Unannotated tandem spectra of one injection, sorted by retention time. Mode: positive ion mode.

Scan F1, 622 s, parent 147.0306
>20%: 124.0151; 64.9279; 123.9645; 97.0080
<20%: 147.0308; 142.0254; 78.9976; 60.9871; 122.0193; 105.9540; 99.0037; 56.0582; 120.0238

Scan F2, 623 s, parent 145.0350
>20%: 122.0194; 121.9663; 62.9297; 97.0080
<20%: 78.9976; 60.9871; 145.0351; 93.0370; 99.0036; 75.0267; 103.9558; 140.0298; 80.9933

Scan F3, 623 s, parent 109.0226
>20%: 86.0069; 77.0017
<20%: 74.9982; 70.9424; 88.9528; 89.0089; 67.0548; 106.9633; 109.0227; 81.0341; 71.9408; 81.0705; 65.9929; 94.0417; 53.0393; 79.0548

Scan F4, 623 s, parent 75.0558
>20%: 75.0559; 58.0294; 57.0454

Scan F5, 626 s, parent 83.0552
>20%: 56.0501; 67.0297
<20%: 74.1072

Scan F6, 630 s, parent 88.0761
>20%: 60.0450
<20%: 88.0761; 70.0657; 71.0133

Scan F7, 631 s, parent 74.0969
>20%: 74.0970
<20%: 56.0501; 57.0341; 57.0704; 58.9295; 59.9347

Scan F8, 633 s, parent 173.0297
>20%: 122.0194; 150.0141; 99.0036
<20%: 132.0036; 173.0300; 80.9932; 97.0080; 60.9871; 78.9976; 145.0351; 104.0089; 90.9037; 149.9403

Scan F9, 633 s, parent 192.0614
>20%: 128.0193; 100.0247; 86.9932; 105.0035; 151.0351
<20%: 68.9827; 146.0297; 82.0143; 110.0089; 68.9526; 118.0351; 68.9433; 169.0346; 123.0141; 123.9643; 118.9841; 123.0404; 169.0458

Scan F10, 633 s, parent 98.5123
>20%: 56.0501
<20%: 57.0454; 70.0656; 52.0104

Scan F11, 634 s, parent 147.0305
>20%: 124.0150; 123.9645; 64.9279
<20%: 97.0080; 147.0307; 78.9976; 60.9871; 142.0255; 99.0035; 105.9541; 122.0193; 106.0046; 56.0582; 55.0549

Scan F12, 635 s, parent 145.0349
>20%: 122.0194; 121.9663; 62.9297; 97.0080
<20%: 60.9871; 78.9976; 145.0351; 93.0370; 75.0266; 103.9558; 99.0037; 104.0089; 140.0299

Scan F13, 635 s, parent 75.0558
>20%: 75.0559; 58.0294; 57.0454

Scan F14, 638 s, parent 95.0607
>20%: 72.0285
<20%: 63.0232; 81.0336; 95.0607; 84.0118

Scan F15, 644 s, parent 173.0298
>20%: 122.0195; 150.0142; 99.0037
<20%: 132.0036; 97.0080; 173.0301; 145.0352; 78.9976; 60.9871; 80.9932; 90.9037; 104.0090; 149.9404

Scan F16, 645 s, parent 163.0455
>20%: 140.0298; 163.0457; 107.0495
<20%: 138.0341; 122.0194; 57.0705; 135.0804; 97.0080; 78.9976; 89.0602; 60.9871; 122.0714

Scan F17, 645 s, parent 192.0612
>20%: 128.0194; 100.0247; 86.9932; 105.0036; 151.0352
<20%: 68.9827; 146.0298; 82.0143; 118.0351; 110.0089; 68.9527; 68.9433; 123.0405; 123.0141; 169.0347; 123.9647; 140.0298; 118.9839; 56.9655

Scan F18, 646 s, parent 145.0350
>20%: 122.0194; 121.9664; 62.9297; 97.0080
<20%: 78.9976; 60.9871; 145.0351; 75.0266; 93.0370; 140.0298; 103.9558; 99.0036; 120.0238; 104.0090

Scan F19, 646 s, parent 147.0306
>20%: 124.0151; 123.9645; 64.9279
<20%: 147.0307; 97.0080; 78.9976; 142.0255; 60.9871; 122.0194; 105.9540; 99.0037; 56.0582; 120.0237

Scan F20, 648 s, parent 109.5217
>20%: 87.0046; 77.9993
<20%: 72.9377; 90.9481; 74.9982; 65.9930; 71.9408; 89.0089; 96.0097; 68.9940

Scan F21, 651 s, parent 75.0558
>20%: 75.0559; 58.0294; 57.0454

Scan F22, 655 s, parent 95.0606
>20%: 72.0285
<20%: 63.0232; 81.0337; 67.0548; 95.0608; 84.0119

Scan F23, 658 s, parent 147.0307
>20%: 124.0151; 123.9646; 64.9279; 97.0080
<20%: 147.0309; 78.9976; 142.0254; 60.9871; 122.0195; 105.9539; 99.0037; 56.0583; 55.0549; 61.0113; 120.0558

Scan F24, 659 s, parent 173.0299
>20%: 122.0194; 150.0141; 99.0037
<20%: 132.0036; 173.0300; 145.0351; 80.9932; 97.0080; 60.9871; 78.9976; 104.0089; 90.9037; 149.9403

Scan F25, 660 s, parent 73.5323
>20%: 56.0501; 57.0341; 66.3580; 53.1090
<20%: 71.1702; 60.0909; 61.6997; 65.3897; 62.9629

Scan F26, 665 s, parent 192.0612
>20%: 128.0194; 100.0247; 105.0036; 86.9932; 151.0352
<20%: 68.9827; 146.0297; 82.0143; 110.0089; 56.9655; 118.0351; 163.1118; 68.9527; 97.9917; 119.0493; 123.0405; 68.9433; 123.0141; 107.0859; 169.0346; 135.1170; 116.0022; 169.0456; 123.9644; 91.0547; 105.0703; 64.9278

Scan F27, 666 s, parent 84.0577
>20%: 84.0561
<20%: 56.0501; 67.0297

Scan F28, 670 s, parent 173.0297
>20%: 122.0194; 150.0141; 99.0036
<20%: 132.0036; 173.0300; 145.0351; 97.0080; 78.9976; 80.9931; 60.9871; 104.0089; 90.9037

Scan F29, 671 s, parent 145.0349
>20%: 122.0194; 121.9663; 62.9297; 97.0080
<20%: 78.9976; 60.9871; 145.0351; 93.0371; 103.9558; 75.0267; 140.0300; 120.0237; 99.0036; 104.0089

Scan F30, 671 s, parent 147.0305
>20%: 124.0150; 123.9644; 64.9278
<20%: 97.0080; 147.0308; 60.9871; 78.9975; 142.0253; 122.0194; 105.9541; 106.0046; 56.0582; 99.0036; 120.0237

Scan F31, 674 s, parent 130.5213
>20%: 85.0073; 67.9355; 126.9720; 87.0045; 93.0370; 87.0158; 108.0232; 113.9639
<20%: 56.9654; 77.9992; 75.0266; 76.0020; 96.0210; 114.9590; 85.9460; 97.9918; 78.9913; 51.9407; 85.9670; 116.1170; 58.0135; 108.9586

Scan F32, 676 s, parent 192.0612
>20%: 128.0193; 100.0247; 105.0036; 86.9932; 151.0352
<20%: 68.9827; 82.0143; 146.0297; 118.0350; 110.0089; 68.9527; 123.0403; 68.9432; 123.0141; 169.0345; 123.9646; 118.9843; 169.0455

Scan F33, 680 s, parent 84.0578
>20%: 84.0562
<20%: 56.0501; 67.0297; 52.9088

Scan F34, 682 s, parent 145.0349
>20%: 122.0194; 121.9663; 62.9297; 97.0080
<20%: 60.9871; 78.9976; 145.0351; 75.0267; 103.9559; 93.0371; 120.0237; 140.0298; 104.0091; 99.0037; 86.0606; 80.9933

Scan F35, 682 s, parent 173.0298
>20%: 122.0194; 150.0141; 99.0036
<20%: 132.0036; 173.0300; 97.0080; 145.0351; 78.9976; 60.9871; 80.9932; 104.0089; 90.9037

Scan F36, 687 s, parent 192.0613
>20%: 128.0193; 100.0247; 105.0035; 86.9932; 151.0352; 68.9827
<20%: 146.0297; 82.0143; 118.0351; 110.0088; 68.9526; 123.0403; 68.9433; 169.0347; 123.0140; 119.0493; 118.9840; 84.9602; 141.9593

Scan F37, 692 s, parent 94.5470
>20%: 71.0297; 72.0285; 62.0244
<20%: 83.0378; 63.0233; 74.0327; 60.0222; 82.0143; 83.0151; 80.0350; 83.0396

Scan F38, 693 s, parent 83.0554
>20%: 56.0501
<20%: 67.0297; 61.2062; 66.5057; 69.3035; 66.4294; 59.8971

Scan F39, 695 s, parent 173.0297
>20%: 122.0194; 150.0141; 99.0037
<20%: 132.0037; 173.0301; 97.0080; 145.0352; 60.9871; 80.9932; 78.9975; 104.0090; 90.9036

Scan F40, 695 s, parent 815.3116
>20%: 580.2674; 239.1176; 184.0733; 607.2546; 227.1176; 225.1018; 240.1255; 581.2755; 493.2227; 625.2655
<20%: 197.1071; 593.2397; 86.0969; 609.2709; 196.0993; 435.1807; 608.2618; 125.0000; 211.1229; 253.1332; 579.2599; 195.0917; 494.2303; 267.1122; 463.1769; 209.1070; 237.1019; 251.1176; 224.0941; 249.1023; 183.0918; 265.0969; 184.0998; 210.1151; 211.0863; 255.1487

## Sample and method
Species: Arabidopsis thaliana
Mass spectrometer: Q Exactive
This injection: setting: ambient light; treatment: wounding; material: leaves; extract: methanol-water (1:1); time: 0 h after wounding; method: C18 reverse phase, positive ESI, Q Exactive; genotype: wild type (Col)
Dataset: Athaliana WT mutant 0-6h positive mode
